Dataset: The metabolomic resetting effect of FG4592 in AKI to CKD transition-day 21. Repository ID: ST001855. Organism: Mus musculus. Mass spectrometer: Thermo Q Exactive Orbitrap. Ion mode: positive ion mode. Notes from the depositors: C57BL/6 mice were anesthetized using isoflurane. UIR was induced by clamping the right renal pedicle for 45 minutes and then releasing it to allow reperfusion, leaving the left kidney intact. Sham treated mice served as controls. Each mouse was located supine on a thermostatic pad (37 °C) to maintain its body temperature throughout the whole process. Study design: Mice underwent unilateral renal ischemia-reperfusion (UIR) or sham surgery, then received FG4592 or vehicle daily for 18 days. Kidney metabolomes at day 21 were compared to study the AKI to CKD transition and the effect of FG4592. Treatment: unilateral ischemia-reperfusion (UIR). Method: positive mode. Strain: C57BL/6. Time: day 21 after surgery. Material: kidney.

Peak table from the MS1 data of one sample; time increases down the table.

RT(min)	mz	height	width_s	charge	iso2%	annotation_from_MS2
7.83	180.1	2.6e7	4	1	1
7.83	149.0	1.9e7	6	1	-
7.83	105.0	8.9e6	6	1	5
7.83	118.1	8.5e6	29	1	-
7.86	149.0	1.8e7	4	1	2
7.86	180.1	1.5e7	9	1	1
7.86	118.1	4.5e6	6	1	14
7.91	118.1	4.6e6	116	1	16
7.93	279.2	1.9e7	20	1	-
7.93	149.0	1.8e7	6	1	3
8.01	100.1	2.8e7	8	-	-
8.04	149.0	1.8e7	8	1	-
8.12	149.0	1.8e7	8	1	-
8.20	149.0	1.8e7	15	1	3
8.35	100.1	3.0e7	6	-	-
8.38	130.1	5.3e6	8	-	-
8.40	149.0	1.8e7	6	1	3
8.43	149.0	1.9e7	5	1	3
8.50	149.0	1.9e7	12	-	-
8.58	279.2	2.0e7	31	-	-
8.63	130.1	5.8e6	6	-	-
8.71	100.1	3.0e7	9	-	-
8.76	198.1	8.2e6	9	1	-	C14H16N+
8.76	233.1	4.6e6	5	1	2
8.84	149.0	1.9e7	23	1	3
8.89	100.1	3.3e7	15	-	-
8.96	100.1	3.0e7	6	-	-
9.02	174.2	9.1e6	6	1	-
9.06	100.1	3.5e7	20	1	-
9.06	130.1	5.8e6	6	-	-
9.06	174.1	4.8e6	6	1	-
9.11	149.0	2.0e7	44	1	3
9.14	279.2	1.9e7	18	1	-
9.19	179.1	6.5e6	6	1	4
9.19	130.1	5.2e6	6	-	-
9.32	100.1	3.2e7	5	-	-
9.32	279.2	2.0e7	26	-	-
9.32	130.1	5.6e6	6	-	-
9.39	100.1	3.3e7	8	1	-
9.39	83.1	6.5e6	109	-	-	C4H7N2+
9.39	361.1	5.9e6	5	-	-	C18H21N2O6+
9.42	130.1	5.9e6	6	-	-
9.47	100.1	3.2e7	6	-	-
9.52	100.1	3.5e7	6	-	-
9.65	100.1	3.4e7	9	1	6
9.65	131.0	1.0e7	9	-	-
9.65	243.1	5.9e6	6	-	-	lumichrome, C12H10N4O2 [M+H]+
9.67	279.2	1.9e7	24	1	-
9.67	206.1	8.5e6	6	1	-	C11H12NO3+
9.75	149.0	1.8e7	9	-	-
9.75	130.1	6.0e6	6	-	-
9.77	100.1	3.6e7	15	1	6
9.77	279.2	2.0e7	4	-	-
9.77	149.0	1.9e7	6	-	-
9.80	130.0	6.5e6	40	1	-
9.82	263.2	8.2e6	4	1	-
9.85	83.1	7.4e6	22	-	-
9.97	100.1	3.4e7	9	-	-
9.97	279.2	1.9e7	5	-	-
9.97	306.3	9.7e6	6	1	-	C16H36NO4+
10.05	279.2	2.0e7	9	-	-
10.08	149.0	1.8e7	6	-	-
10.13	279.2	2.0e7	9	1	-
10.13	149.0	2.0e7	21	-	-
10.15	83.1	7.2e6	15	-	-
10.23	149.0	1.9e7	8	-	-
10.23	83.1	7.3e6	8	-	-
10.25	100.1	3.4e7	6	1	-
10.30	100.1	3.3e7	11	1	-
10.33	222.2	8.6e6	8	1	8	C14H24NO+
10.35	83.1	7.6e6	17	-	-
10.38	222.2	3.0e7	5	1	2	C14H24NO+
10.38	279.2	2.0e7	9	-	-
10.40	100.1	3.5e7	8	1	-
10.45	130.0	7.1e6	14	1	6
10.53	83.1	8.0e6	14	-	-
10.53	171.1	4.8e6	14	1	-
10.56	100.1	3.5e7	12	-	-
10.63	83.1	9.0e6	8	-	-
10.63	130.0	7.1e6	9	-	-
10.66	100.1	3.4e7	6	1	-
10.66	354.2	4.8e6	6	-	-
10.68	149.0	1.9e7	24	-	-
10.78	149.0	1.8e7	9	-	-
10.78	130.1	7.0e6	6	-	-
11.04	149.0	1.9e7	6	1	-
11.06	130.0	6.9e6	23	1	7
11.13	100.1	3.3e7	9	-	-
11.16	279.2	2.0e7	62	-	-
11.19	149.0	2.0e7	15	-	-
11.19	130.1	7.4e6	15	-	-
11.21	83.1	1.1e7	26	-	-
11.26	246.2	2.2e7	5	-	-
11.29	100.1	3.5e7	12	-	-
11.34	290.3	4.3e7	5	1	-	C16H36NO3+
11.34	149.0	1.9e7	6	-	-
11.34	516.3	5.7e6	6	1	3
11.34	498.3	5.2e6	6	1	3
11.41	219.2	1.8e7	6	-	-
11.41	334.3	1.1e7	6	1	2	C18H40NO4+
11.44	279.2	2.0e7	21	-	-
11.46	313.2	9.9e6	6	1	22	C20H29N2O+
11.51	149.0	1.8e7	8	-	-
11.57	100.1	3.4e7	18	1	-
11.69	279.2	1.9e7	9	-	-
11.69	149.0	1.9e7	35	-	-
11.72	226.2	1.4e7	4	1	3	C13H24NO2+
11.72	266.2	8.5e6	4	1	-
11.75	100.1	3.4e7	11	-	-
11.77	279.2	1.9e7	4	-	-
11.84	100.1	3.4e7	7	1	-
11.87	269.2	2.1e7	4	1	2
11.87	279.2	1.9e7	6	1	-
11.89	130.0	8.0e6	36	-	-
11.94	496.3	4.4e6	60	-	-	LPC 16:0, C24H50NO7P [M+H]+
11.97	130.0	7.8e6	11	-	-
12.00	163.0	4.6e6	6	1	-
12.07	384.3	8.9e6	21	1	3
12.07	292.2	6.7e6	5	1	-
12.12	149.0	1.8e7	9	1	-
12.12	256.3	5.6e6	33	1	-
12.15	362.3	5.4e6	5	-	-	C20H44NO4+
12.15	318.3	4.9e6	6	1	-
12.17	130.0	8.1e6	11	-	-
12.25	256.3	5.7e6	6	1	-
12.27	274.3	9.9e8	4	1	1
12.27	275.3	1.7e8	7	1	1
12.27	111.0	7.8e6	7	-	-
12.27	555.5	5.8e6	9	-	-
12.27	296.3	4.9e6	4	1	-
12.29	340.3	1.6e7	6	-	-
12.31	319.3	9.7e7	6	1	-
12.31	362.3	4.2e7	7	-	-
12.31	230.2	2.0e7	6	1	-
12.31	149.0	1.7e7	13	-	-
12.31	110.0	4.8e6	18	-	-
12.34	288.3	5.4e7	4	-	-
12.34	384.3	1.5e7	6	1	-
12.34	428.3	8.7e6	5	1	-
12.34	130.1	7.9e6	12	-	-
12.37	318.3	4.8e7	5	1	20
12.37	406.4	2.3e7	6	-	-
12.37	279.2	2.0e7	33	1	2
12.37	149.0	1.8e7	14	-	-
12.39	288.3	1.3e8	6	1	1
12.42	279.2	1.8e7	8	1	2
12.44	244.3	1.9e7	9	-	-	C15H34NO+
12.44	130.0	8.5e6	6	1	-
12.44	295.2	7.5e6	5	1	-
12.47	110.0	4.5e6	5	-	-
12.52	244.3	5.8e7	9	1	1
12.54	288.3	1.2e8	5	-	-
12.54	244.3	3.9e7	8	1	1
12.54	149.0	1.7e7	12	1	4
12.54	83.1	1.5e7	43	1	-	C4H7N2+
12.54	331.2	8.5e6	6	1	8
12.54	353.2	5.4e6	5	-	-
12.57	163.1	1.3e7	6	-	-	C11H15O+
12.57	130.0	8.6e6	6	1	5
12.57	340.2	6.6e6	14	-	-
12.59	288.3	5.3e8	6	-	-
12.59	228.2	2.2e7	6	1	-	C13H26NO2+
12.59	290.3	8.4e6	6	1	-
12.62	288.3	3.8e8	4	-	-
12.62	214.3	5.8e6	6	1	4
12.62	112.0	5.1e6	5	-	-
12.64	332.3	1.6e7	6	1	-
12.64	384.3	9.7e6	4	1	-	C25H38NO2+
12.64	304.3	8.7e6	4	1	-
12.64	130.0	8.4e6	17	1	-
12.67	100.1	3.1e7	11	-	-
12.67	228.2	1.4e7	4	1	-
12.67	111.0	1.2e7	10	1	-
12.67	110.0	4.9e6	21	1	3
12.72	298.3	7.0e6	5	1	7
12.74	286.3	1.0e7	6	1	-
12.74	297.2	5.1e6	5	1	4
12.79	497.3	3.1e7	6	-	-
12.79	149.0	1.5e7	6	-	-
12.79	293.2	6.3e6	6	-	-
12.82	518.3	9.7e6	9	1	4	LPC 16:0, C24H50NO7P [M+Na]+
12.84	100.1	3.0e7	9	1	-
12.84	782.6	5.4e6	24	-	-
12.87	303.3	2.8e7	9	-	-
12.87	83.1	1.8e7	21	1	-	C4H7N2+
12.87	498.3	6.0e6	15	1	-
12.87	522.4	5.0e6	17	1	-	LPC 18:1, C26H52NO7P [M+H]+
12.90	111.0	1.3e7	6	1	-
12.90	158.2	9.0e6	6	-	-
12.90	130.0	7.6e6	4	-	-
12.92	100.1	3.1e7	7	1	7
12.92	347.3	2.0e7	6	-	-
12.92	317.3	7.1e6	4	1	-
12.92	368.3	4.8e6	6	1	-
12.94	390.4	2.0e7	6	1	-
12.94	149.0	1.6e7	16	1	-
12.94	111.0	1.5e7	4	1	-
12.94	317.3	1.1e7	10	1	-
12.94	518.3	5.5e6	8	-	-
12.97	100.1	3.3e7	8	1	6
12.97	279.2	1.8e7	24	-	-
12.97	272.3	6.8e6	9	1	-
12.99	341.3	2.0e7	12	-	-
13.02	316.3	1.0e8	6	-	-
13.04	111.0	1.5e7	7	1	-
13.04	340.3	1.1e7	10	1	-
13.04	342.3	9.4e6	7	1	4
13.04	112.0	5.3e6	9	-	-
13.07	83.1	1.6e7	7	1	-
13.07	272.3	1.4e7	7	-	-
13.07	130.1	6.9e6	6	-	-
13.07	318.3	5.2e6	11	-	-
13.07	110.0	4.6e6	26	-	-
13.09	300.3	6.6e6	6	1	23
13.09	273.3	5.2e6	6	-	-
13.09	416.3	4.4e6	4	-	-	CAR 16:0;O, C23H45NO5 [M+H]+
13.12	111.0	1.5e7	6	1	16
13.12	331.2	5.9e6	6	1	3
13.12	353.2	5.5e6	6	1	-
13.12	295.2	4.7e6	6	-	-
13.14	83.1	1.7e7	8	1	-
13.14	149.0	1.4e7	12	1	4
13.14	112.0	5.9e6	8	-	-
13.17	360.3	7.6e6	6	-	-
13.19	362.3	5.3e6	6	1	-
13.22	100.1	2.8e7	9	-	-
13.22	111.0	1.7e7	9	-	-
13.22	329.2	9.8e6	5	1	6	C20H29N2O2+
13.22	172.2	4.6e6	6	-	-
13.27	140.0	6.1e6	56	1	-
13.27	314.3	4.5e6	6	1	-
13.30	100.1	2.9e7	15	-	-
13.30	131.5	8.7e6	60	-	-
13.30	112.0	6.8e6	58	1	14
13.32	111.0	1.7e7	45	-	-
13.32	282.3	1.7e7	6	1	3
13.32	279.2	1.6e7	8	-	-
13.37	83.1	1.5e7	18	-	-
13.37	374.4	1.1e7	9	-	-
13.40	331.3	1.8e7	4	1	-
13.40	375.4	1.3e7	4	1	28
13.40	397.3	5.8e6	4	-	-
13.42	282.3	4.7e7	7	-	-
13.42	440.4	1.2e7	6	1	5
13.42	448.3	1.1e7	6	1	24	CAR 20:4, C27H45NO4 [M+H]+
13.42	418.4	1.1e7	6	1	5
13.42	424.3	5.5e6	9	1	-	C25H46NO4+
13.45	331.3	4.5e7	6	1	-
13.45	376.3	1.7e7	5	1	-
13.45	717.5	1.1e7	12	-	-
13.45	393.3	8.1e6	5	-	-	C21H37N4O3+
13.47	282.3	2.1e8	6	1	2
13.47	522.4	4.3e7	13	1	-
13.47	409.2	1.5e7	4	1	-
13.47	437.2	7.1e6	4	-	-
13.50	398.2	7.7e6	4	-	-
13.50	256.6	5.8e6	10	1	-
13.50	379.8	5.4e6	15	1	6
13.50	359.2	4.6e6	13	1	8
13.52	524.4	8.1e7	7	1	6
13.52	331.3	7.0e7	6	1	3
13.52	313.3	5.5e7	12	1	2	C19H37O3+
13.52	356.4	2.7e7	6	1	3	C22H46NO2+
13.52	255.6	1.5e7	19	-	-
13.52	239.2	1.0e7	12	-	-
13.52	422.4	7.8e6	7	1	-
13.54	716.5	3.5e7	11	1	10
13.54	83.1	1.6e7	13	1	-
13.54	523.4	1.1e7	8	-	-
13.54	400.4	9.3e6	8	1	5
13.54	130.1	7.1e6	6	-	-
13.54	502.3	5.4e6	12	1	-
13.57	282.3	2.6e8	4	1	2
13.57	331.3	6.7e7	9	1	3
13.57	313.3	5.4e7	7	1	2	C19H37O3+
13.57	782.6	5.2e7	16	1	15
13.57	453.2	3.4e7	4	-	-
13.57	756.6	3.2e7	16	1	20	PC 34:3, C42H78NO8P [M+H]+
13.57	432.2	3.2e7	6	1	-
13.57	416.2	3.1e7	6	1	-
13.57	439.2	1.3e7	6	-	-
13.57	480.3	7.6e6	9	1	-	C24H51NO6P+
13.57	813.7	7.4e6	15	1	14	SM 42:2;O2, C47H93N2O6P [M+H]+
13.57	482.3	6.9e6	19	1	-
13.57	119.1	6.6e6	4	1	-
13.57	460.3	6.4e6	4	1	-
13.57	281.1	5.2e6	7	-	-
13.57	444.4	5.1e6	6	1	-	CAR 18:0;O, C25H49NO5 [M+H]+
13.57	852.4	5.1e6	7	1	8
13.59	256.6	5.5e6	13	-	-
13.61	282.3	1.4e8	6	-	-
13.61	400.3	1.5e7	6	1	3	C23H46NO4+
13.69	426.4	5.3e6	6	1	-	C25H48NO4+
13.84	83.1	1.6e7	15	1	-
13.84	358.4	1.4e7	6	1	3	C22H48NO2+
13.84	402.4	1.2e7	6	1	-
13.84	130.1	6.5e6	9	-	-
13.84	441.4	5.8e6	5	-	-
13.87	415.2	1.1e7	9	1	4
13.87	437.2	5.6e6	6	1	-
13.89	526.3	1.3e7	9	1	-
13.92	526.3	2.1e7	6	1	-
13.92	352.4	4.8e6	6	-	-	C23H46NO+
13.94	100.1	2.6e7	6	1	9
13.94	756.6	1.9e7	13	-	-
13.94	716.5	1.4e7	12	-	-
13.94	195.1	6.8e6	7	1	-
13.97	297.2	4.6e6	19	1	-	C20H29N2+
13.99	174.1	2.9e7	8	-	-
13.99	502.3	2.0e7	4	1	9
